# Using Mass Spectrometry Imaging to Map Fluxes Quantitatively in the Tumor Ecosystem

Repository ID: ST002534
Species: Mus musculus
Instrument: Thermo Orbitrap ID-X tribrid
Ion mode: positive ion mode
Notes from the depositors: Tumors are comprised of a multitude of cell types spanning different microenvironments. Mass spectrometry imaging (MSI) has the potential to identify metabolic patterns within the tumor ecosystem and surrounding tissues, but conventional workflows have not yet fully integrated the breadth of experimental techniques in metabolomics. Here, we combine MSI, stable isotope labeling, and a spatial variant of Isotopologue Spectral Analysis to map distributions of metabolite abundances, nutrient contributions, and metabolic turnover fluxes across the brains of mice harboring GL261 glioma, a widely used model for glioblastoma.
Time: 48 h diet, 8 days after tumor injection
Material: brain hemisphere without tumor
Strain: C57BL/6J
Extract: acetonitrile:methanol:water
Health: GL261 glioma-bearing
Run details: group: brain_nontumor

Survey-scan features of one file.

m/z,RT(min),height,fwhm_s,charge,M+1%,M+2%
255.109,3.84,1.7e4,17,-,-,-
140.053,3.84,1.6e4,10,-,-,-
85.028,3.84,1.1e4,12,-,-,-
172.116,3.84,9.0e3,27,-,-,-
87.044,3.84,5.6e3,10,-,-,-
400.244,3.84,4.1e3,15,-,-,-
158.064,3.84,4.1e3,23,-,-,-
103.955,3.84,3.6e3,27,-,-,-
365.207,3.84,3.6e3,35,-,-,-
154.086,3.84,3.2e3,17,-,-,-
81.033,3.84,3.1e3,12,-,-,-
159.113,3.84,3.1e3,35,-,-,-
198.124,3.84,3.0e3,14,-,-,-
124.087,3.84,2.9e3,62,-,-,-
154.123,3.84,2.7e3,60,-,-,-
226.107,3.84,2.3e3,19,-,-,-
198.149,3.84,2.3e3,13,-,-,-
147.080,3.84,2.2e3,31,-,-,-
292.102,3.84,2.1e3,8,-,-,-
127.071,3.87,1.4e4,12,-,-,-
121.966,3.87,1.2e4,13,-,-,-
89.060,3.87,7.0e3,10,-,-,-
199.180,3.87,6.9e3,55,-,-,-
226.180,3.87,6.7e3,33,-,-,-
126.066,3.87,6.6e3,17,-,-,-
78.009,3.87,4.8e3,12,-,-,-
90.055,3.87,4.7e3,21,-,-,-
194.048,3.87,4.2e3,8,-,-,-
191.091,3.87,2.1e3,14,-,-,-
194.084,3.90,4.7e4,84,-,-,-
121.040,3.90,4.2e4,17,-,-,-
85.028,3.90,4.0e4,6,-,-,-
93.045,3.90,3.2e4,19,-,-,-
657.235,3.90,9.4e3,15,-,-,-
125.107,3.90,4.9e3,27,-,-,-
193.133,3.90,4.5e3,25,-,-,-
383.217,3.90,4.0e3,29,-,-,-
102.055,3.90,3.7e3,35,-,-,-
203.139,3.90,3.6e3,15,-,-,-
239.135,3.90,2.8e3,23,-,-,-
252.109,3.90,2.6e3,25,-,-,-
146.027,3.90,2.5e3,8,-,-,-
168.065,3.90,2.5e3,23,-,-,-
172.097,3.90,2.5e3,35,-,-,-
329.181,3.90,2.3e3,17,-,-,-
101.059,3.90,2.2e3,29,-,-,-
155.010,3.93,1.4e4,21,-,-,-
688.156,3.93,1.3e4,10,-,-,-
106.052,3.93,1.2e4,13,-,-,-
98.984,3.93,9.6e3,13,-,-,-
152.057,3.93,5.0e3,17,-,-,-
124.039,3.93,2.5e3,21,-,-,-
88.112,3.96,1.5e4,42,-,-,-
194.082,3.96,5.5e3,65,-,-,-
352.123,3.96,5.0e3,15,-,-,-
155.009,3.96,2.8e3,19,-,-,-
145.049,4.00,1.9e4,8,-,-,-
121.086,4.00,1.1e4,38,-,-,-
316.102,4.00,6.6e3,13,-,-,-
171.149,4.00,5.1e3,53,-,-,-
96.044,4.00,4.0e3,11,-,-,-
184.071,4.00,3.7e3,11,-,-,-
158.044,4.00,3.5e3,11,-,-,-
144.102,4.03,2.5e4,17,-,-,-
119.034,4.03,1.1e4,9,-,-,-
145.133,4.03,9.9e3,13,-,-,-
242.158,4.03,9.4e3,86,-,-,-
148.060,4.03,6.2e3,20,-,-,-
118.080,4.03,5.0e3,11,-,-,-
84.044,4.03,5.0e3,13,-,-,-
190.107,4.06,3.8e4,42,-,-,-
166.107,4.06,1.4e4,17,-,-,-
310.176,4.06,4.9e3,74,-,-,-
84.081,4.06,4.1e3,28,-,-,-
136.062,4.09,2.8e4,15,1,16,-
145.049,4.09,2.2e4,9,-,-,-
204.113,4.09,1.8e4,13,-,-,-
116.143,4.09,1.7e4,40,-,-,-
85.027,4.09,1.3e4,13,-,-,-
133.063,4.09,1.2e4,15,-,-,-
269.107,4.09,1.1e4,13,-,-,-
89.060,4.09,1.0e4,15,-,-,-
74.096,4.09,7.7e3,11,-,-,-
130.086,4.09,7.3e3,26,-,-,-
152.070,4.09,6.3e3,38,-,-,-
107.060,4.09,6.0e3,43,-,-,-
240.142,4.09,4.8e3,40,-,-,-
95.060,4.09,4.8e3,20,-,-,-
170.117,4.09,4.7e3,32,-,-,-
144.065,4.09,4.6e3,13,-,-,-
104.107,4.09,4.1e3,45,-,-,-
257.149,4.09,4.0e3,68,-,-,-
173.478,4.12,4.6e4,20,-,-,-
162.076,4.12,3.9e4,9,-,-,-
137.040,4.12,2.2e4,11,-,-,-
158.045,4.12,1.7e4,13,-,-,-
232.118,4.12,1.7e4,11,-,-,-
372.151,4.12,1.4e4,16,-,-,-
88.112,4.12,1.4e4,16,-,-,-
203.085,4.12,1.1e4,7,-,-,-
